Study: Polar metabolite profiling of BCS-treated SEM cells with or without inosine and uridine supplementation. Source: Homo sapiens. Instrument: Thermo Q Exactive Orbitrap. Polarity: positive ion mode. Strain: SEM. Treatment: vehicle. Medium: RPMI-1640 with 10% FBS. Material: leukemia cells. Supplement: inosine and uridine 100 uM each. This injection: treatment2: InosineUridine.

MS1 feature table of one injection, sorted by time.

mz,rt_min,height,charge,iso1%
485.075,8.25,2.0e5,-,-
500.055,8.25,2.0e5,-,-
376.041,8.25,1.7e5,-,-
297.081,8.25,1.6e5,-,-
426.124,8.25,1.5e5,-,-
323.144,8.25,1.3e5,-,-
364.123,8.25,1.3e5,-,-
215.066,8.26,6.0e5,-,-
293.084,8.26,5.0e5,-,-
206.066,8.26,3.8e5,-,-
235.634,8.26,2.5e5,-,-
395.027,8.26,2.2e5,-,-
119.086,8.26,2.1e5,-,-
258.060,8.26,1.8e5,-,-
171.073,8.26,1.7e5,-,-
292.102,8.26,1.4e5,-,-
380.118,8.26,1.3e5,-,-
274.103,8.26,1.2e5,-,-
72.044,8.26,1.2e5,-,-
166.071,8.28,5.9e5,-,-
323.060,8.28,3.8e5,-,-
218.066,8.28,2.9e5,-,-
214.995,8.28,1.9e5,-,-
131.162,8.28,1.9e5,-,-
303.068,8.28,1.3e5,-,-
251.185,8.28,1.3e5,-,-
123.100,8.28,1.2e5,-,-
127.050,8.28,1.1e5,-,-
101.017,8.28,1.1e5,-,-
435.020,8.30,4.9e5,-,-
477.081,8.30,4.9e5,-,-
173.056,8.30,4.2e5,-,-
97.028,8.30,3.6e5,-,-
322.076,8.30,3.5e5,-,-
567.056,8.30,3.5e5,-,-
204.044,8.30,3.2e5,-,-
416.060,8.30,2.4e5,-,-
197.056,8.30,2.3e5,-,-
264.071,8.30,2.3e5,-,-
377.028,8.30,2.2e5,-,-
330.064,8.30,1.9e5,-,-
444.134,8.30,1.9e5,-,-
305.050,8.30,1.8e5,-,-
115.039,8.30,1.7e5,-,-
744.092,8.30,1.5e5,-,-
159.113,8.30,1.4e5,-,-
391.047,8.30,1.3e5,-,-
228.090,8.30,1.2e5,-,-
399.012,8.32,9.3e5,-,-
335.081,8.32,8.9e5,-,-
373.037,8.32,7.2e5,-,-
113.023,8.32,6.0e5,-,-
130.009,8.32,5.7e5,-,-
111.008,8.32,4.9e5,-,-
260.076,8.32,3.5e5,-,-
213.122,8.32,2.4e5,-,-
321.079,8.32,2.4e5,-,-
375.091,8.32,2.3e5,-,-
162.076,8.32,2.1e5,-,-
133.101,8.32,2.1e5,-,-
358.097,8.32,1.9e5,-,-
433.108,8.32,1.8e5,-,-
176.055,8.32,1.6e5,-,-
291.082,8.32,1.6e5,-,-
325.112,8.32,1.5e5,-,-
222.097,8.32,1.3e5,-,-
398.128,8.32,1.1e5,-,-
321.092,8.34,7.7e5,-,-
379.086,8.34,6.7e5,-,-
551.073,8.34,5.4e5,1,50
347.058,8.34,4.2e5,-,-
433.094,8.34,3.1e5,-,-
430.064,8.34,2.9e5,-,-
248.076,8.34,2.5e5,-,-
461.016,8.34,2.4e5,-,-
472.129,8.34,2.2e5,-,-
418.961,8.34,2.2e5,-,-
196.060,8.34,2.0e5,-,-
320.060,8.34,2.0e5,-,-
304.065,8.34,1.8e5,-,-
134.045,8.34,1.8e5,-,-
70.029,8.34,1.8e5,-,-
566.060,8.34,1.8e5,-,-
239.066,8.36,6.8e5,-,-
743.088,8.36,5.4e5,-,-
245.077,8.36,4.9e5,-,-
268.102,8.36,3.8e5,-,-
324.092,8.36,3.6e5,-,-
340.087,8.36,3.5e5,-,-
742.091,8.36,3.0e5,-,-
398.017,8.36,2.6e5,-,-
633.067,8.36,2.3e5,-,-
364.055,8.36,2.2e5,-,-
329.047,8.36,2.1e5,-,-
144.065,8.36,1.7e5,-,-
102.091,8.36,1.3e5,-,-
349.075,8.36,1.2e5,-,-
342.102,8.38,8.7e5,-,-
134.058,8.38,5.1e5,-,-
291.068,8.38,4.3e5,-,-
415.084,8.38,3.8e5,-,-
179.044,8.38,3.5e5,-,-
120.044,8.38,3.2e5,-,-
103.058,8.38,3.0e5,-,-
345.042,8.38,2.7e5,-,-
493.110,8.40,8.0e5,-,-
184.137,8.42,8.2e5,-,-
74.024,8.42,6.9e5,-,-
87.044,8.42,5.9e5,-,-
102.128,8.42,3.7e5,-,-
145.097,8.42,3.5e5,-,-
414.104,8.42,3.4e5,-,-
85.052,8.42,3.3e5,-,-
148.052,8.44,9.6e5,-,-
416.066,8.44,3.4e5,-,-
138.055,8.44,2.3e5,-,-
284.028,8.44,2.3e5,-,-
252.107,8.46,8.8e5,-,-
166.063,8.46,5.3e5,-,-
148.049,8.46,5.1e5,-,-
368.090,8.47,8.6e5,-,-
148.070,8.47,6.9e5,-,-
155.042,8.47,6.8e5,-,-
331.069,8.47,5.9e5,-,-
172.061,8.47,4.1e5,-,-
130.038,8.47,2.1e5,-,-
104.107,8.49,5.2e5,-,-
71.073,8.49,5.0e5,-,-
107.065,8.49,4.4e5,-,-
395.160,8.49,4.4e5,-,-
566.106,8.49,3.0e5,-,-
166.026,8.49,2.9e5,-,-
389.121,8.51,9.3e5,-,-
85.028,8.51,8.9e5,-,-
153.071,8.51,5.0e5,-,-
187.081,8.51,4.6e5,-,-
80.973,8.51,4.5e5,-,-
89.055,8.51,4.4e5,-,-
380.011,8.51,3.9e5,-,-
80.049,8.51,3.7e5,-,-
339.107,8.53,7.8e5,-,-
222.029,8.53,6.0e5,-,-
507.114,8.53,3.8e5,-,-
130.089,8.55,9.3e5,-,-
136.039,8.55,2.8e5,-,-
198.053,8.57,5.3e5,-,-
399.129,8.57,5.2e5,-,-
186.053,8.57,5.1e5,-,-
119.086,8.57,3.2e5,-,-
114.091,8.59,4.5e5,-,-
392.062,8.59,3.7e5,-,-
238.045,8.59,3.0e5,-,-
460.203,8.59,2.0e5,-,-
427.099,8.61,8.8e5,-,-
220.082,8.61,4.8e5,-,-
80.973,8.61,4.3e5,-,-
557.127,8.61,2.1e5,-,-
426.103,8.61,1.9e5,-,-
509.113,8.61,1.7e5,-,-
184.091,8.63,6.0e5,-,-
345.105,8.63,2.0e5,-,-
76.458,8.63,1.5e5,-,-
205.086,8.65,3.3e5,-,-
79.043,8.65,2.6e5,-,-
158.045,8.65,2.4e5,-,-
111.055,8.65,2.1e5,-,-
532.385,8.65,1.8e5,-,-
129.066,8.65,1.4e5,-,-
720.124,8.65,1.3e5,-,-
710.116,8.67,5.2e5,-,-
528.055,8.67,4.9e5,-,-
136.112,8.67,3.0e5,-,-
298.096,8.68,3.7e5,-,-
71.073,8.68,3.2e5,-,-
376.026,8.68,2.6e5,-,-
420.318,8.68,1.8e5,-,-
478.084,8.68,1.3e5,-,-
70.065,8.68,1.2e5,-,-
177.033,8.70,2.0e5,-,-
620.435,8.70,1.7e5,-,-
81.045,8.70,1.5e5,-,-
86.096,8.72,5.7e5,-,-
732.551,8.72,2.3e5,-,-
504.770,8.72,1.5e5,-,-
758.568,8.72,1.4e5,-,-
180.087,8.74,8.8e5,-,-
280.102,8.74,3.1e5,-,-
184.049,8.74,2.6e5,-,-
529.047,8.74,2.6e5,-,-
430.036,8.74,2.3e5,-,-
273.000,8.74,1.9e5,-,-
211.169,8.74,1.8e5,-,-
184.117,8.74,1.8e5,-,-
126.266,8.74,1.5e5,-,-
190.108,8.74,1.5e5,-,-
283.175,8.74,1.5e5,-,-
121.045,8.74,1.4e5,-,-
113.071,8.74,1.2e5,-,-
309.079,8.76,5.6e5,-,-
209.077,8.76,3.9e5,-,-
